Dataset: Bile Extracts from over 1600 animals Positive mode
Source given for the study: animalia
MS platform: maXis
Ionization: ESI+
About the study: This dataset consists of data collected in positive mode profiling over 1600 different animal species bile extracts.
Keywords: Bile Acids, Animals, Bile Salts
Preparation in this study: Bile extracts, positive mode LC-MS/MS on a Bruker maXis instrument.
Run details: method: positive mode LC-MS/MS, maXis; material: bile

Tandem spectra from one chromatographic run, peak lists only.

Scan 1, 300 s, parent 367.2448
96.0864,6.4 133.1015,9.6 135.1160,8.0 137.0992,7.8 149.1261,6.8 159.1192,7.7 173.1249,10.5 175.1485,11.0 177.1668,6.7 179.1077,7.3 189.1231,10.8 210.1072,7.2 231.1444,6.5 239.1708,6.7 242.2001,7.7 287.1946,13.7 311.2505,8.6 367.2417,100.0

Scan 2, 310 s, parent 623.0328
289.9381,6.5 329.9535,5.7 331.9504,11.7 351.9567,9.1 353.9539,6.4 393.9663,21.8 413.9742,15.2 415.9698,15.8 455.9886,19.5 457.9849,6.6 475.9939,24.4 477.9879,34.9 478.9858,5.5 540.0069,100.0 541.0115,12.0 558.0143,34.4 559.0172,5.8 623.0311,97.6

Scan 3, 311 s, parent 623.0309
125.9932,4.8 290.9263,5.1 331.9547,11.5 351.9529,6.6 353.9548,6.2 393.9702,25.7 413.9781,16.3 415.9717,14.3 455.9872,22.9 457.9870,7.0 475.9928,27.8 477.9885,37.4 478.9820,5.6 540.0059,100.0 541.0088,12.3 558.0167,32.4 559.0188,6.0 623.0311,99.5

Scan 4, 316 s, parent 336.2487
121.0708,7.4 133.1003,9.7 149.0894,6.2 159.1194,6.2 161.1300,11.2 170.1221,6.6 171.0874,8.3 173.1324,11.2 185.1417,8.3 194.0900,12.1 194.1186,28.3 199.1448,7.5 201.1627,6.6 205.1141,7.9 208.1328,59.4 209.1346,10.1 334.2364,18.4 336.2505,100.0

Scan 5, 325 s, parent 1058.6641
441.3377,3.5 459.3426,16.8 460.3538,5.8 462.2630,3.5 463.2893,3.1 481.2972,9.2 504.3078,3.5 506.3271,100.0 507.3312,33.7 508.3221,8.5 524.3425,8.4 525.3474,3.2 539.2997,7.6 540.3139,3.9 564.3370,3.1

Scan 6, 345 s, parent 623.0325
125.9932,5.0 287.9436,6.2 289.9474,5.4 291.9389,6.1 329.9572,6.4 331.9572,8.8 351.9580,8.1 393.9703,27.8 413.9751,14.5 415.9727,17.2 455.9850,19.4 475.9914,20.7 477.9862,40.5 478.9827,5.4 540.0049,98.3 541.0134,13.5 558.0185,33.6 623.0339,100.0

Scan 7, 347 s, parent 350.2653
147.1132,3.1 165.1270,3.7 173.1337,4.3 179.1478,2.7 187.1061,3.1 221.1097,3.3 233.0779,3.0 247.1598,3.1 289.2144,3.9 303.2481,3.5 303.2784,3.3 314.2244,3.7 318.2449,2.7 331.2672,2.7 350.2623,100.0

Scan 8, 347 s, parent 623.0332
315.1962,5.0 320.2523,14.8 331.9584,9.3 351.9626,6.1 353.9525,6.7 373.9655,5.4 393.9712,18.1 413.9739,12.9 415.9668,14.1 455.9860,19.2 457.9843,6.0 475.9952,20.1 477.9883,40.7 478.9759,4.4 540.0065,82.2 541.0125,12.0 558.0172,34.1 623.0345,100.0

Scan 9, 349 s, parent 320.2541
109.1006,5.2 145.1046,5.6 149.1010,5.0 151.1142,4.8 165.1346,6.0 173.1325,5.1 175.1440,6.1 185.1349,4.2 189.1305,4.4 200.1018,5.3 215.1767,6.4 216.1508,4.4 246.1206,4.1 274.0904,4.2 275.0262,4.1 318.2027,6.0 318.2393,7.9 320.2523,100.0

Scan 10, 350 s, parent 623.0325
289.9450,5.5 320.2502,16.1 321.2586,9.0 323.2163,10.3 329.9525,5.6 331.9518,10.5 351.9612,8.6 393.9693,22.5 413.9738,12.4 415.9747,12.1 455.9902,16.2 457.9819,8.3 475.9942,23.0 477.9891,32.4 540.0062,100.0 541.0079,13.7 558.0168,32.7 623.0334,82.0

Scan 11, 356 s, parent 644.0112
173.1318,3.4 318.1817,3.2 318.2397,24.1 319.2316,5.4 320.2575,7.3 323.2235,4.8 349.2319,6.8 350.2648,100.0 351.2675,19.5

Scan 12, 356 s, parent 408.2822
141.1315,5.2 159.1241,7.6 160.1216,5.3 184.0530,7.8 184.0750,7.1 215.1213,5.0 215.1509,5.7 227.1445,5.6 316.2661,6.6 332.2695,10.8 333.2804,9.0 362.2754,100.0 363.2844,20.0 376.2468,5.0 390.2368,6.1 390.2741,8.9 406.3474,7.7 408.2874,45.9

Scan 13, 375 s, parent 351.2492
113.9826,6.6 154.0978,5.9 157.1034,5.4 176.1069,5.5 187.0119,5.7 187.1328,5.7 207.1254,5.9 225.0798,6.3 233.1819,6.8 241.1267,13.2 277.1853,6.3 293.1484,7.6 349.2356,10.8 349.2804,7.8 351.2504,100.0

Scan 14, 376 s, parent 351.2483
123.0985,3.9 133.0998,4.1 145.1080,3.9 147.0767,7.1 147.1057,4.3 149.0918,4.6 149.1357,5.0 153.0887,3.9 195.0003,3.9 209.0729,4.2 225.1245,4.1 264.2250,3.8 278.1909,4.1 287.0380,3.8 349.2134,4.5 349.2596,7.1 351.2489,100.0

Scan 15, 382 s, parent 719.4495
184.0755,10.0 301.1397,3.2 351.2556,5.5 352.2485,3.1 371.1222,3.6 371.2182,100.0 372.2230,22.4 373.2275,6.8 393.2563,3.2

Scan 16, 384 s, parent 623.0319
184.0717,6.7 289.9432,6.9 329.9623,7.8 331.9551,11.6 351.9577,10.9 373.9715,6.2 393.9704,22.9 413.9734,16.2 415.9705,7.8 455.9836,19.3 457.9824,6.8 475.9895,18.2 477.9923,38.6 539.9006,5.5 540.0068,100.0 541.0121,15.0 558.0165,28.1 623.0305,84.4

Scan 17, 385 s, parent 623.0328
184.0732,5.7 287.9548,5.7 289.9422,10.9 331.9514,11.9 333.9511,5.2 351.9607,7.5 353.9544,5.1 393.9636,22.4 413.9747,14.8 414.9536,4.7 415.9719,12.4 455.9893,21.6 475.9949,28.8 477.9910,38.8 540.0016,100.0 541.0157,11.7 558.0173,35.1 623.0314,96.2

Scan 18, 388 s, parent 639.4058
135.0761,2.4 184.0292,1.9 184.0736,41.4 185.0748,3.2 191.1074,1.9 203.1830,2.0 253.1169,1.8 319.2218,4.0 320.2313,3.4 327.0793,2.3 341.1973,6.9 351.2466,7.5 353.2521,3.8 357.2256,1.9 429.2953,1.7 636.4409,2.0 637.4034,1.8 639.4072,100.0

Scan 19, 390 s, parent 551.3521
104.0996,1.9 127.0385,3.0 161.0318,2.0 171.0616,4.2 184.0747,13.8 185.0785,2.4 188.0660,1.9 229.1584,1.9 231.1279,2.2 235.1193,2.2 267.1412,1.6 272.2167,1.5 301.1433,1.6 303.1565,1.6 321.1064,2.0 417.2805,2.5 532.3278,1.6 551.3538,100.0

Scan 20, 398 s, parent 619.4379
289.9402,6.2 331.9572,6.9 351.9547,4.3 353.9517,7.2 393.9710,19.1 395.9601,5.1 413.9750,8.4 415.9752,13.0 455.9422,4.5 455.9900,18.5 457.9785,5.6 475.9958,24.8 477.9898,34.1 539.9115,4.5 540.0019,58.8 541.0065,4.3 558.0127,25.0 619.4380,100.0

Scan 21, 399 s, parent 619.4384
289.9507,6.9 321.2367,7.6 329.9645,6.2 331.9508,8.8 351.9721,4.8 373.9715,4.4 393.9693,15.2 413.9788,11.2 415.9753,11.1 455.9842,13.0 457.9842,8.3 475.9886,14.3 477.9846,25.5 540.0077,66.5 540.9785,4.5 541.0165,4.7 558.0184,23.2 619.4365,100.0

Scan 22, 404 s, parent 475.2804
109.0994,5.2 213.1285,4.3 213.1700,6.6 220.1127,6.5 242.1322,9.2 243.1302,5.5 283.1566,5.0 314.2568,5.5 361.1807,5.0 364.1549,7.7 379.1810,19.9 457.2582,5.8 460.1923,5.5 460.2542,26.0 461.2333,5.3 461.2688,9.6 473.3432,6.1 475.2805,100.0

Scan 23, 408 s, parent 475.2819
135.0036,5.3 184.0735,4.7 187.1459,7.7 193.0555,4.4 201.1595,4.5 219.0842,4.9 237.1743,4.5 242.1331,8.4 318.1465,4.6 378.1594,7.2 379.1817,20.1 380.1958,6.6 458.2381,6.7 458.2694,5.4 460.2574,23.0 461.2657,6.1 473.2413,8.5 475.2839,100.0

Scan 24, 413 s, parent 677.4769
184.0719,18.3 185.0795,1.9 285.1487,0.9 308.2168,0.8 313.1811,0.8 327.1932,0.9 348.2758,0.9 349.2348,0.9 349.2858,0.9 351.2303,1.3 351.2492,1.3 364.2851,0.9 379.3231,0.8 395.2773,0.9 562.2579,0.8 675.3822,2.5 675.4713,1.3 677.4803,100.0

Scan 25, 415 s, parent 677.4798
184.0743,25.1 189.0179,1.9 271.1024,2.1 291.2070,1.5 307.2246,1.2 335.2495,1.8 347.2310,1.7 348.2774,1.7 349.2178,2.4 349.2431,2.5 350.2802,1.5 351.1971,1.5 351.2504,3.4 353.1686,6.1 383.1327,2.5 675.3973,1.4 675.4294,1.3 677.4801,100.0

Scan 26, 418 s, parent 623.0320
184.0747,6.3 287.9454,7.7 289.9470,6.7 290.9196,8.7 331.9533,16.1 351.9629,10.8 393.9710,25.0 413.9762,12.3 415.9772,15.2 455.9834,23.7 457.9842,6.4 475.9930,24.6 477.9880,50.3 478.9888,6.9 540.0096,100.0 541.0059,15.5 558.0231,39.5 623.0302,98.8

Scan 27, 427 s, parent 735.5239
184.0733,13.0 185.0652,0.7 185.0766,0.8 335.2654,0.5 336.2573,0.5 365.2607,6.3 366.2599,1.6 390.2496,0.5 391.3189,0.7 393.2750,0.8 419.1065,0.7 419.1460,0.6 420.1396,0.6 527.3584,0.5 556.4680,0.6 733.4446,0.9 735.5231,100.0

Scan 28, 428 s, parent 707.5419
184.0744,37.1 185.0771,5.3 365.1743,3.8 365.2653,100.0 366.2645,18.2 367.2708,3.4

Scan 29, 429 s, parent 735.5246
142.9398,0.9 184.0735,15.7 185.0779,0.9 231.1190,1.0 304.2638,1.5 307.2258,0.9 365.2647,1.5 366.2564,1.3 390.2939,0.9 395.2494,1.0 419.1198,1.6 420.1492,2.6 451.2840,1.7 453.3292,1.6 455.3209,1.9 456.3499,1.0 732.3954,1.0 735.5226,100.0

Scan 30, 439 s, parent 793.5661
135.0089,1.3 179.0472,1.0 184.0729,13.7 185.0759,1.1 333.2467,1.8 337.2531,2.1 365.2500,1.3 377.1024,1.1 379.2773,0.9 381.1988,1.1 421.2207,0.9 427.2474,1.1 462.2675,1.1 465.3375,1.1 509.1899,1.0 759.3991,1.0 791.4630,1.3 793.5644,100.0

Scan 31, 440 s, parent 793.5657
184.0745,5.5 379.2849,0.9 380.2801,0.6 471.3236,0.5 793.5655,100.0

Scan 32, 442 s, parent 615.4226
95.0859,3.0 125.0959,3.5 133.1112,2.2 179.0740,2.4 184.0742,5.3 221.1025,3.3 227.1577,3.5 237.1346,2.6 253.1838,2.1 315.1726,3.7 333.2361,16.9 334.2429,7.2 335.2616,4.2 335.2951,2.5 337.2632,2.9 428.2770,2.1 613.4244,4.9 615.4199,100.0

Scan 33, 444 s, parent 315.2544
95.0822,5.5 107.0851,4.3 117.0759,5.4 133.0996,8.5 135.1174,5.5 137.1295,7.8 159.1137,9.7 160.1268,5.9 173.1300,9.5 184.0114,4.0 184.0729,100.0 185.0846,10.7 199.1500,4.1 208.2062,88.9 209.1701,6.9 209.2048,15.7 233.2226,4.0 253.1936,4.5

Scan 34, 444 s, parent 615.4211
111.1180,5.0 128.0634,6.4 155.0887,5.4 173.1386,5.2 180.0427,5.6 283.2002,6.8 301.1291,6.2 303.2305,5.1 333.1880,5.5 333.2286,11.8 335.1361,8.8 335.2389,16.1 432.3985,6.6 515.3796,4.9 544.2248,6.0 558.3082,5.1 613.3849,6.4 615.4180,100.0

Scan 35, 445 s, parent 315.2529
99.0853,5.5 121.0976,5.6 133.1045,6.4 141.1251,5.9 159.1192,28.3 161.1357,7.6 173.1315,19.5 184.0301,6.8 184.0754,100.0 185.0722,7.0 185.1273,6.5 199.1496,9.7 208.2073,51.9 209.2077,14.2 210.2129,7.8 213.1591,5.9 257.2632,7.6 279.2088,7.2

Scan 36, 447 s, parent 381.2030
142.9404,7.1 159.1237,4.3 189.0167,100.0 190.0188,11.6 285.1050,31.3 286.1086,5.1 379.2762,4.3 381.2027,14.7

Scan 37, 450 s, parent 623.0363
287.9481,7.2 289.9346,7.7 291.9377,7.2 331.9504,9.3 351.9592,6.0 353.9479,7.8 371.9644,6.8 393.9685,22.9 413.9784,15.8 415.9758,15.4 455.9872,22.1 475.9896,24.6 477.9893,38.9 540.0049,100.0 541.0040,14.9 558.0193,32.2 559.0175,5.5 623.0317,71.4

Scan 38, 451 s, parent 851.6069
184.0756,3.8 270.1880,0.5 337.1878,0.5 365.2361,0.6 423.2426,0.5 465.3336,0.5 490.2433,0.6 493.3487,0.6 504.2328,0.6 511.3468,0.5 525.3549,0.9 666.5920,0.8 848.4287,0.6 849.4564,0.6 851.6064,100.0

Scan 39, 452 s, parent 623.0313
291.9353,7.0 309.9492,6.5 311.9490,8.4 331.9513,9.6 349.9665,6.3 351.9622,14.2 353.9524,6.5 393.9723,27.1 413.9781,11.4 415.9737,12.7 455.9848,23.6 475.9894,30.5 477.9843,41.6 478.9857,6.3 540.0068,94.3 540.9980,12.3 558.0093,26.9 623.0359,100.0

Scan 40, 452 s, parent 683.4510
185.0760,5.7 195.0962,6.5 295.2641,4.7 335.2181,21.3 335.2587,9.8 336.2401,5.0 336.2622,7.2 359.1826,4.8 367.1782,5.9 369.2860,7.3 371.2172,13.1 560.2793,4.8 615.3989,5.5 680.3510,4.9 680.4686,7.2 681.3928,8.0 681.4473,16.5 683.4512,100.0

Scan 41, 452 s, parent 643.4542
161.1373,4.2 173.1340,4.5 184.0734,100.0 189.1289,3.8 189.1634,4.4 243.2095,11.5 271.2092,4.2 303.2323,4.6 333.2374,5.1 335.2553,11.3 641.3973,4.4 641.4462,5.1 643.4518,6.3

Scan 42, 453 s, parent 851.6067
184.0755,2.3 401.2912,0.6 849.5176,0.7 851.6078,100.0

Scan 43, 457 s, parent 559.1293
223.0605,1.3 224.0685,1.7 225.0484,2.2 226.0472,1.7 227.0164,1.5 285.0027,1.8 287.0123,1.3 299.0606,2.3 300.0713,2.0 301.0516,1.9 303.0172,1.3 357.0602,2.6 358.0674,1.5 371.0971,1.2 373.0980,1.5 426.2946,1.0 497.3545,1.4 559.1309,100.0

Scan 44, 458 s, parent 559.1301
133.1055,3.3 171.1133,3.3 184.0674,4.0 195.1261,5.4 225.0047,4.2 225.0535,3.2 228.0151,4.9 236.2452,3.8 239.1421,3.2 285.0005,3.3 285.1504,3.6 301.0560,4.3 355.9405,3.3 376.0707,4.2 489.3000,5.1 557.2985,5.2 557.3986,6.1 559.1303,100.0

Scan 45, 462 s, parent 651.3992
184.0737,25.7 203.0532,5.5 615.4205,100.0 616.4247,38.6 617.4316,7.8 649.3840,8.8 651.3946,62.5

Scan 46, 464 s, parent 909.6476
909.2416,0.7 909.3084,0.8 909.4272,3.0 909.6495,100.0

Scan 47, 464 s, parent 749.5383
125.0963,3.1 139.0431,2.5 184.0433,7.0 184.0744,55.1 185.0750,7.0 186.0826,3.4 189.0107,3.3 211.0885,3.0 217.1090,2.6 226.9543,2.5 318.1547,2.7 342.2953,2.7 393.1827,2.9 421.2085,3.1 423.3275,3.2 439.2621,3.0 747.4096,4.7 749.5425,100.0

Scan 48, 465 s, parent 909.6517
909.6493,100.0

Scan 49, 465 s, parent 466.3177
135.0035,13.4 135.0984,6.0 135.1171,5.0 149.1307,5.3 173.1342,5.5 181.1132,6.5 195.1621,7.3 201.1658,7.3 229.1494,8.7 258.2256,11.3 345.2940,5.1 393.3530,10.7 418.3123,5.1 463.2925,9.8 463.3308,8.0 464.3546,12.1 464.4004,5.4 466.3157,100.0

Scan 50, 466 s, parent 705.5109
184.0739,100.0 185.0809,7.0 651.3967,3.2 705.5139,44.0

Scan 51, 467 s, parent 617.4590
131.0885,2.5 146.1060,2.2 161.1335,2.1 184.0732,2.8 217.1661,2.9 257.2220,3.1 271.1938,2.1 273.2155,2.1 292.9107,2.3 301.2236,3.1 393.9655,5.3 415.9465,3.1 477.9450,2.7 539.9988,4.4 558.0046,4.9 615.4009,2.4 615.4400,2.9 617.4576,100.0

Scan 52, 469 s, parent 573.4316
98.0627,4.2 127.1137,4.7 173.1336,4.3 183.0640,4.2 184.0752,6.0 190.1261,4.2 199.1551,5.9 209.1028,4.2 226.2361,6.1 301.2074,4.2 312.2524,4.7 349.2287,5.0 529.3781,5.8 571.2681,4.4 571.3474,5.4 573.4288,100.0

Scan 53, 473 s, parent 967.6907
105.0677,2.1 135.0063,2.0 157.0424,2.1 163.1195,2.2 164.9219,2.0 184.0730,3.7 189.1694,1.9 204.1845,2.0 217.1459,2.2 267.2805,2.0 277.2188,2.0 292.9571,2.0 544.2674,2.0 560.2751,2.0 776.5965,3.0 835.6714,3.8 965.6361,3.3 967.6912,100.0

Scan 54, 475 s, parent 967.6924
158.9661,0.5 163.1398,0.5 184.0790,0.9 216.9203,0.5 443.3507,0.7 487.3989,0.5 543.2595,0.6 547.2797,0.9 965.5902,0.6 967.6909,100.0

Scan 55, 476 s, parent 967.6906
545.2658,0.6 967.6913,100.0

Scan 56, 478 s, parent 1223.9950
423.3202,100.0 424.3239,30.8 425.3275,4.5 441.3308,31.0 442.3349,9.3 464.3470,3.8 823.6558,6.7 824.6597,3.9

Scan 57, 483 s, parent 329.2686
184.0741,100.0 208.1465,6.0 208.2079,20.5 230.1055,5.3 236.2017,7.5 236.2361,33.0 237.2360,6.6 286.2585,4.7 327.0793,5.9

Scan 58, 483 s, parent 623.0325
289.9389,8.2 331.9522,11.5 353.9556,7.7 393.9716,19.5 413.9761,13.5 415.9709,14.1 455.9857,16.4 457.9775,8.2 475.9925,20.6 477.9382,7.5 477.9896,38.7 540.0076,100.0 541.0143,8.5 558.0115,33.4 619.4384,14.4 620.4517,12.5 621.4483,9.9 623.0346,84.0

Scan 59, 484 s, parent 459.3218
159.1177,4.6 205.1939,4.9 300.1172,6.5 456.3174,7.7 457.3098,6.7 457.3474,5.1 459.3257,100.0

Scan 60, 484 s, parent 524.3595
111.0859,3.9 135.0724,2.8 170.1155,2.4 173.0206,2.6 184.1177,4.2 211.0945,5.0 241.2198,2.4 245.1498,2.5 313.1579,2.7 455.3615,2.4 478.3734,3.9 485.3408,3.4 486.2546,3.2 504.2827,2.7 507.4743,2.4 522.3350,3.4 522.3874,4.7 524.3608,100.0

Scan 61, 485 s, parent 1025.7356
184.0753,2.3 402.3372,1.5 520.5153,1.7 522.4977,1.2 577.2332,1.0 607.3824,1.2 638.4219,1.3 641.4071,1.6 647.4371,1.2 650.4419,1.4 651.3728,1.1 696.4390,1.0 697.3530,1.2 697.4709,2.2 698.5245,1.7 1022.6240,1.0 1023.6034,1.2 1025.7383,100.0

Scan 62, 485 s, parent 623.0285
287.9425,10.9 331.9531,11.2 333.9521,8.9 351.9610,18.3 393.9689,24.1 413.9770,19.2 415.9780,12.3 455.9883,17.6 457.9889,10.0 475.9880,20.8 477.9881,42.7 540.0074,100.0 541.0076,23.2 558.0178,24.6 620.4380,10.6 621.4193,12.3 621.4518,8.6 623.0309,90.9

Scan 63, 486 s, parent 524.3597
142.9352,0.6 148.0037,0.8 173.1534,0.5 453.2363,0.5 521.2618,0.6 521.3234,0.7 522.3853,1.0 524.3594,100.0

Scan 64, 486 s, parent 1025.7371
184.0736,0.5 282.2653,0.5 629.4196,0.6 651.3915,0.5 697.4832,1.1 697.5476,0.7 698.6240,0.6 698.6565,0.6 1025.7371,100.0

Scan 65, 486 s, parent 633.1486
199.0116,1.7 223.0712,1.8 225.0530,3.8 231.1413,1.2 285.0142,2.6 287.0105,1.4 299.0651,2.8 301.0609,1.4 351.2078,1.5 355.0695,1.2 356.0710,1.9 357.0605,2.2 358.0708,2.0 359.0287,1.3 629.4071,1.2 630.4163,1.4 631.4447,3.9 633.1505,100.0

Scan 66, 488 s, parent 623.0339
245.9393,6.2 289.9443,13.4 311.9511,6.5 331.9496,11.8 352.9435,7.7 393.9699,24.5 411.9829,5.8 413.9741,14.7 415.9694,13.3 455.9881,22.5 457.9702,7.3 475.9927,22.8 477.9903,39.4 540.0070,100.0 541.0044,10.2 558.0168,31.9 620.4568,9.5 623.0335,86.9

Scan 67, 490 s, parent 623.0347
269.9370,9.1 289.9407,15.6 331.9495,14.9 351.9549,24.0 353.9560,9.2 393.9697,31.1 413.9710,16.5 415.9725,18.9 455.9853,18.8 457.9829,13.4 475.9957,21.4 477.9881,38.6 478.9830,12.1 539.9075,15.4 540.0038,93.0 541.0042,11.0 558.0158,31.4 623.0315,100.0

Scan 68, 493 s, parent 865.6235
184.0708,19.4 200.9446,2.9 413.2607,10.5 414.2649,6.8 425.2131,3.6 425.3327,2.6 445.2622,2.8 463.4164,3.2 473.2728,4.2 473.3106,4.4 475.2754,3.0 475.3127,4.5 477.4294,3.2 479.3497,3.9 495.3138,2.7 560.2652,3.5 638.4599,2.7 865.6186,100.0

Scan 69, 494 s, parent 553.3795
135.1189,1.9 204.1763,1.5 208.2041,3.7 216.9249,1.6 226.2237,1.9 226.9028,1.6 264.2690,4.9 265.2708,1.9 266.2609,2.1 277.2220,1.7 278.2161,4.0 301.1278,1.6 414.2717,2.2 534.4910,1.6 550.2977,2.4 550.4049,3.0 551.3942,3.2 553.3805,100.0

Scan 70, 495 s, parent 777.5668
158.9579,1.9 184.0739,33.3 185.0755,2.7 216.8808,2.0 231.2057,1.9 283.9934,4.0 357.1845,2.1 360.3187,2.3 361.3344,2.6 387.2975,2.0 413.2670,2.7 427.1870,2.2 439.3219,2.7 474.4597,2.0 638.4615,1.9 757.5027,1.9 775.4860,2.7 777.5698,100.0

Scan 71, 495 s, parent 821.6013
142.9398,8.0 184.0698,68.6 185.0834,20.5 186.0711,7.5 217.1038,5.2 413.2607,18.6 414.2688,7.6 415.2675,9.5 427.2813,21.8 428.2797,9.0 433.3508,5.6 639.4527,5.8 640.4817,7.7 640.5478,7.3 640.5902,8.5 658.5761,6.7 764.5450,5.6 821.5948,100.0

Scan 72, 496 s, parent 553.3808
208.2030,1.0 264.2721,0.5 278.2478,0.7 280.2581,0.5 550.4030,0.5 551.3913,0.7 551.4251,0.8 553.3797,100.0

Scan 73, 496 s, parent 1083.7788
184.0720,1.0 560.2565,0.5 697.4750,0.8 697.5201,0.6 698.4401,0.7 702.1133,0.9 1083.7817,100.0

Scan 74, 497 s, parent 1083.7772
184.0743,0.5 638.4579,0.5 697.4835,0.8 697.5283,0.8 1083.7786,100.0
